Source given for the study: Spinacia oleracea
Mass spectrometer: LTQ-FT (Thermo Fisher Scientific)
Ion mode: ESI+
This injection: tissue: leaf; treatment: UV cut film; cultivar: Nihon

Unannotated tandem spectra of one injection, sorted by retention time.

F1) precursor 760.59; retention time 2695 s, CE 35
478.44 = 0.74; 496.40 = 0.87; 504.42 = 1.00; 506.54 = 0.21; 522.28 = 0.17; 575.37 = 0.28; 579.00 = 0.09; 618.70 = 0.09; 620.71 = 0.26; 692.03 = 0.08; 732.56 = 0.08; 742.07 = 0.29.

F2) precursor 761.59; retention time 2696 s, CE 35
283.18 = 0.13; 351.40 = 0.14; 455.28 = 0.08; 476.47 = 0.31; 477.86 = 1.00; 478.54 = 0.94; 479.47 = 0.39; 496.19 = 0.53; 497.34 = 0.65; 504.33 = 0.62; 505.39 = 0.88; 506.43 = 0.15; 521.99 = 0.23; 524.29 = 0.23; 578.55 = 0.53; 620.47 = 0.16; 663.64 = 0.08; 743.45 = 0.07.

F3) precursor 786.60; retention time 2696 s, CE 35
387.20 = 0.05; 445.60 = 0.03; 448.22 = 0.09; 502.12 = 0.05; 504.25 = 1.00; 522.31 = 0.44; 524.58 = 0.07; 532.54 = 0.23; 593.11 = 0.06; 601.26 = 0.07; 603.45 = 0.31; 618.33 = 0.03; 644.44 = 0.23; 645.30 = 0.15; 659.50 = 0.22; 673.27 = 0.10; 725.91 = 0.05; 767.59 = 0.09.

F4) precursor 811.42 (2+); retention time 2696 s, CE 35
666.16 = 0.27; 680.13 = 0.72; 680.93 = 0.21; 722.88 = 0.15; 723.65 = 0.05; 727.66 = 0.04; 736.63 = 1.00; 737.37 = 0.30; 788.17 = 0.23; 793.97 = 0.06; 994.34 = 0.05; 1065.31 = 0.07; 1066.38 = 0.11; 1164.46 = 0.19; 1165.49 = 0.20; 1166.55 = 0.06; 1221.45 = 0.08; 1222.44 = 0.14.

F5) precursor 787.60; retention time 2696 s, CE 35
448.40 = 0.04; 476.35 = 0.08; 478.31 = 0.06; 504.35 = 1.00; 505.50 = 0.23; 513.43 = 0.07; 522.30 = 0.33; 523.20 = 0.04; 558.58 = 0.03; 576.58 = 0.07; 603.37 = 0.06; 604.29 = 0.07; 652.82 = 0.03; 675.13 = 0.05; 744.46 = 0.02; 769.52 = 0.10.

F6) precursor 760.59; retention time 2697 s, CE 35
478.37 = 1.00; 479.45 = 0.04; 496.60 = 0.16; 504.48 = 0.38; 575.52 = 0.13; 577.47 = 0.23; 619.81 = 0.09; 742.49 = 0.04.

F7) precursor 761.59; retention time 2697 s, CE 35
257.30 = 0.13; 314.48 = 0.06; 478.50 = 0.41; 479.72 = 0.38; 496.22 = 0.99; 497.36 = 0.68; 504.37 = 0.45; 505.44 = 1.00; 578.39 = 0.07; 620.04 = 0.15; 620.75 = 0.12; 674.40 = 0.11.

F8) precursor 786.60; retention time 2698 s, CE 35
350.13 = 0.03; 502.50 = 0.16; 503.23 = 0.08; 504.34 = 1.00; 506.13 = 0.04; 507.41 = 0.05; 521.81 = 0.31; 522.56 = 0.33; 600.66 = 0.06; 601.55 = 0.04; 603.44 = 0.23; 644.55 = 0.25; 645.42 = 0.26; 673.48 = 0.05; 674.71 = 0.08; 740.08 = 0.04; 767.18 = 0.03; 768.42 = 0.16.

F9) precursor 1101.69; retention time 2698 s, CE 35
339.22 = 0.05; 372.20 = 0.03; 391.32 = 0.03; 485.30 = 0.19; 486.16 = 0.12; 504.23 = 0.08; 514.24 = 0.04; 598.47 = 0.04; 607.27 = 0.07; 632.16 = 0.04; 647.21 = 0.24; 665.29 = 1.00; 859.26 = 0.04; 892.14 = 0.07; 970.38 = 0.04; 988.45 = 0.04; 1043.42 = 0.19; 1083.53 = 0.20.

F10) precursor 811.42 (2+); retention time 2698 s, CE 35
665.74 = 0.07; 666.43 = 0.20; 679.74 = 0.29; 680.46 = 0.53; 722.27 = 0.06; 722.94 = 0.16; 736.58 = 1.00; 737.36 = 0.22; 788.21 = 0.14; 793.53 = 0.09; 994.40 = 0.06; 1065.38 = 0.06; 1066.40 = 0.07; 1164.47 = 0.16; 1165.45 = 0.16; 1166.36 = 0.06; 1221.50 = 0.08; 1222.49 = 0.13.

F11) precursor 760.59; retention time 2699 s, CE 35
281.31 = 0.37; 313.19 = 0.13; 423.74 = 0.10; 476.47 = 0.35; 478.48 = 0.91; 496.35 = 0.36; 502.52 = 0.14; 504.22 = 1.00; 522.17 = 0.08; 524.17 = 0.26; 577.47 = 0.15; 619.34 = 0.05; 682.85 = 0.21; 747.08 = 0.33.

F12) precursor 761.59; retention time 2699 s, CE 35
350.38 = 0.08; 383.53 = 0.26; 384.88 = 0.07; 476.28 = 0.33; 478.52 = 0.18; 479.27 = 0.34; 480.10 = 0.23; 496.41 = 0.41; 497.33 = 0.41; 504.33 = 1.00; 505.61 = 0.47; 506.27 = 0.08; 507.62 = 0.04; 522.63 = 0.05; 663.60 = 0.07; 681.66 = 0.17; 717.39 = 0.11; 743.01 = 0.05.

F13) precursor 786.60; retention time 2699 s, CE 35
387.16 = 0.04; 389.46 = 0.07; 502.02 = 0.04; 504.34 = 1.00; 506.14 = 0.05; 522.28 = 0.23; 553.92 = 0.08; 603.39 = 0.09; 613.58 = 0.04; 644.46 = 0.12; 680.47 = 0.03; 726.33 = 0.05; 768.42 = 0.03; 769.40 = 0.02.

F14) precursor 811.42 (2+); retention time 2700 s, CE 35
665.75 = 0.19; 666.49 = 0.19; 680.00 = 1.00; 680.87 = 0.17; 722.55 = 0.24; 723.38 = 0.07; 727.82 = 0.11; 736.24 = 0.79; 736.94 = 0.99; 788.05 = 0.26; 793.05 = 0.11; 994.39 = 0.08; 1065.46 = 0.15; 1066.41 = 0.08; 1164.51 = 0.28; 1165.50 = 0.18; 1221.52 = 0.15; 1222.48 = 0.11.

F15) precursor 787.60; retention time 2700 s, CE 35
265.48 = 0.02; 339.33 = 0.04; 347.34 = 0.11; 385.84 = 0.04; 445.39 = 0.04; 450.02 = 0.03; 504.30 = 1.00; 505.41 = 0.22; 522.25 = 0.34; 523.16 = 0.09; 524.34 = 0.10; 575.45 = 0.04; 603.44 = 0.09; 604.58 = 0.05; 625.63 = 0.05; 657.45 = 0.03; 658.95 = 0.08; 707.55 = 0.05.

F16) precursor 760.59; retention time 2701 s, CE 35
290.09 = 0.12; 445.52 = 0.04; 478.19 = 1.00; 491.03 = 0.05; 496.28 = 0.61; 504.49 = 0.57; 506.15 = 0.10; 521.05 = 0.13; 522.43 = 0.10; 524.27 = 0.23; 533.70 = 0.07; 575.41 = 0.05; 618.42 = 0.13; 619.38 = 0.10.

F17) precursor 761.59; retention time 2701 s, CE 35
399.25 = 0.12; 477.35 = 0.05; 478.60 = 0.09; 496.57 = 0.35; 497.36 = 0.40; 504.51 = 1.00; 505.50 = 0.45; 506.15 = 0.12; 507.48 = 0.05; 522.61 = 0.08; 576.54 = 0.13; 578.71 = 0.09; 686.73 = 0.21.

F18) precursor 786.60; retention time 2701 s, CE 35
265.27 = 0.07; 359.19 = 0.03; 409.43 = 0.07; 460.19 = 0.05; 502.54 = 0.06; 503.88 = 0.06; 504.51 = 1.00; 505.49 = 0.04; 506.30 = 0.02; 522.31 = 0.62; 552.73 = 0.07; 603.78 = 0.06; 619.39 = 0.04; 645.40 = 0.09.

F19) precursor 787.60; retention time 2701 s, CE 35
355.73 = 0.04; 445.24 = 0.03; 476.58 = 0.04; 478.34 = 0.07; 494.49 = 0.06; 504.30 = 1.00; 505.20 = 0.07; 522.31 = 0.69; 523.40 = 0.11; 524.70 = 0.05; 561.09 = 0.03; 592.36 = 0.04; 603.41 = 0.06; 613.85 = 0.11; 646.39 = 0.03; 675.67 = 0.05; 712.54 = 0.03; 767.13 = 0.10.

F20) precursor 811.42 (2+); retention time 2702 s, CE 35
666.06 = 0.22; 666.83 = 0.05; 679.72 = 0.32; 680.44 = 0.43; 722.57 = 0.18; 736.56 = 1.00; 737.41 = 0.15; 788.06 = 0.15; 788.85 = 0.04; 793.21 = 0.08; 994.38 = 0.05; 1065.38 = 0.09; 1066.44 = 0.06; 1164.44 = 0.20; 1165.43 = 0.16; 1166.49 = 0.05; 1221.49 = 0.12; 1222.54 = 0.07.

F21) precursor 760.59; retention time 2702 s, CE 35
422.13 = 0.06; 445.39 = 0.22; 476.12 = 0.14; 478.35 = 0.68; 496.24 = 1.00; 497.23 = 0.16; 504.21 = 0.53; 524.48 = 0.57; 575.66 = 0.11; 576.56 = 0.07; 577.38 = 0.09; 618.32 = 0.64; 619.48 = 0.49; 741.95 = 0.05.

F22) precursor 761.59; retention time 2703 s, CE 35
387.16 = 0.04; 393.06 = 0.08; 476.42 = 0.06; 478.38 = 0.33; 479.25 = 0.24; 495.12 = 0.09; 496.55 = 0.40; 497.36 = 0.20; 504.39 = 0.22; 505.31 = 1.00; 507.49 = 0.11; 522.52 = 0.05; 523.44 = 0.05; 578.47 = 0.13; 620.51 = 0.17; 663.18 = 0.10; 744.13 = 0.11; 746.53 = 0.19.

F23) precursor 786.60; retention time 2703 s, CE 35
264.94 = 0.07; 337.40 = 0.09; 478.17 = 0.05; 488.47 = 0.05; 502.25 = 0.08; 504.42 = 1.00; 522.37 = 0.31; 532.40 = 0.07; 553.91 = 0.18; 577.33 = 0.24; 601.46 = 0.07; 643.55 = 0.09; 644.71 = 0.19; 645.49 = 0.19; 727.38 = 0.21; 751.16 = 0.17; 768.01 = 0.05; 768.63 = 0.04.

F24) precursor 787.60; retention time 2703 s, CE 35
365.15 = 0.08; 390.43 = 0.03; 445.22 = 0.10; 446.28 = 0.05; 495.98 = 0.07; 501.83 = 0.10; 504.37 = 1.00; 505.52 = 0.48; 506.21 = 0.04; 522.21 = 0.58; 523.13 = 0.20; 577.29 = 0.03; 603.59 = 0.08; 604.63 = 0.09; 614.68 = 0.12; 645.47 = 0.18; 658.59 = 0.09; 670.48 = 0.04.

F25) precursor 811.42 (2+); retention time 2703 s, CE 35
666.01 = 0.24; 666.89 = 0.05; 680.02 = 0.67; 680.84 = 0.13; 722.61 = 0.14; 723.42 = 0.05; 727.99 = 0.06; 736.54 = 1.00; 737.36 = 0.14; 788.11 = 0.17; 793.25 = 0.06; 994.35 = 0.05; 1065.37 = 0.08; 1066.39 = 0.06; 1164.48 = 0.23; 1165.45 = 0.13; 1221.49 = 0.10; 1222.46 = 0.08.

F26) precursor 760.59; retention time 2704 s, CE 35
359.42 = 0.09; 418.60 = 0.24; 476.33 = 0.19; 478.24 = 0.27; 479.37 = 0.04; 480.98 = 0.11; 496.34 = 1.00; 504.28 = 0.71; 506.05 = 0.17; 522.35 = 0.11; 524.42 = 0.09; 575.31 = 0.05; 577.59 = 0.23; 617.71 = 0.03; 619.55 = 0.17; 738.56 = 0.10.

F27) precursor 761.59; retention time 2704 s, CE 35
266.45 = 0.07; 315.08 = 0.21; 321.13 = 0.07; 385.26 = 0.16; 445.56 = 0.05; 477.83 = 0.69; 479.56 = 0.92; 496.40 = 0.13; 497.40 = 1.00; 504.82 = 0.46; 505.50 = 1.00; 506.39 = 0.23; 523.40 = 0.12; 575.93 = 0.10; 597.15 = 0.23; 620.32 = 0.19; 663.52 = 0.43; 728.78 = 0.43.

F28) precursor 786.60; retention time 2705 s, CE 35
387.73 = 0.03; 445.50 = 0.12; 449.36 = 0.04; 504.31 = 1.00; 505.46 = 0.14; 506.46 = 0.10; 522.24 = 0.54; 524.44 = 0.03; 548.76 = 0.19; 554.43 = 0.46; 577.43 = 0.03; 579.39 = 0.04; 601.57 = 0.26; 603.68 = 0.05; 644.18 = 0.13; 645.48 = 0.11; 664.36 = 0.04; 750.06 = 0.16.

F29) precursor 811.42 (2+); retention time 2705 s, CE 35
666.07 = 0.43; 679.81 = 0.65; 680.50 = 0.67; 722.64 = 0.29; 727.87 = 0.08; 736.24 = 0.83; 736.96 = 1.00; 788.10 = 0.31; 793.14 = 0.13; 793.91 = 0.06; 994.42 = 0.08; 1065.41 = 0.14; 1066.40 = 0.11; 1164.48 = 0.40; 1165.44 = 0.22; 1166.41 = 0.07; 1221.46 = 0.18; 1222.48 = 0.13.

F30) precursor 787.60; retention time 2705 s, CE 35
467.32 = 0.29; 475.22 = 0.16; 478.45 = 0.10; 500.34 = 0.09; 504.27 = 0.90; 505.41 = 0.81; 522.12 = 0.69; 523.33 = 1.00; 531.57 = 0.34; 577.24 = 0.18; 603.13 = 0.45; 615.28 = 0.12; 646.38 = 0.34; 659.09 = 0.46; 676.97 = 0.22; 736.51 = 0.21; 768.33 = 0.13; 769.41 = 0.15.
